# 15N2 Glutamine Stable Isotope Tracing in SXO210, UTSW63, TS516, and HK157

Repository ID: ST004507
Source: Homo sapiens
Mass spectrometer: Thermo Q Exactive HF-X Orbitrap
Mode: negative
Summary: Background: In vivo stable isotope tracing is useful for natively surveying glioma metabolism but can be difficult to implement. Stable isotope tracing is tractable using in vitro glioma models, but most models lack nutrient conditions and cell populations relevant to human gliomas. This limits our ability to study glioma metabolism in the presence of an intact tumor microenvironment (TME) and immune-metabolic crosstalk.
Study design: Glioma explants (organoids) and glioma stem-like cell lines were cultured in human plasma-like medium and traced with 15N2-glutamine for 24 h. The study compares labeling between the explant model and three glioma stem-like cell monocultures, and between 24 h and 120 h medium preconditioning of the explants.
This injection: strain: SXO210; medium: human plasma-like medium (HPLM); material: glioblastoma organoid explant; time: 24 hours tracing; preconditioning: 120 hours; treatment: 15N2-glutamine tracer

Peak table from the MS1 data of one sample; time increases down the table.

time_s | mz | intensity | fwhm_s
478 | 109.019 | 1.4e5 | 8
478 | 133.954 | 1.4e5 | 5
479 | 129.032 | 1.0e6 | 9
479 | 294.053 | 4.7e5 | 8
479 | 165.036 | 4.3e5 | 8
479 | 157.087 | 2.3e5 | 88
479 | 181.039 | 1.5e5 | 7
479 | 164.463 | 1.2e5 | 12
480 | 156.001 | 6.5e5 | 25
480 | 165.003 | 5.5e5 | 9
480 | 155.005 | 5.2e5 | 55
480 | 378.098 | 4.7e5 | 11
480 | 220.989 | 3.5e5 | 9
480 | 127.051 | 3.0e5 | 8
480 | 103.066 | 2.1e5 | 5
480 | 204.017 | 1.4e5 | 7
480 | 146.061 | 1.3e5 | 7
481 | 205.015 | 1.2e6 | 10
481 | 207.012 | 4.7e5 | 10
481 | 203.021 | 1.8e5 | 7
481 | 141.019 | 9.3e4 | 8
482 | 321.021 | 4.2e5 | 8
482 | 341.109 | 3.0e5 | 9
482 | 222.978 | 1.9e5 | 15
482 | 201.077 | 1.6e5 | 12
482 | 299.026 | 1.0e5 | 9
482 | 252.884 | 8.8e4 | 8
483 | 166.054 | 5.0e5 | 12
483 | 165.002 | 2.9e5 | 22
483 | 199.171 | 1.8e5 | 68
483 | 298.886 | 1.7e5 | 6
483 | 74.962 | 1.3e5 | 10
483 | 112.040 | 6.9e4 | 10
485 | 300.883 | 2.4e5 | 10
485 | 164.994 | 1.7e5 | 40
485 | 540.054 | 1.5e5 | 10
485 | 242.985 | 1.1e5 | 23
485 | 168.989 | 1.0e5 | 9
486 | 317.101 | 2.3e5 | 10
486 | 305.045 | 1.8e5 | 17
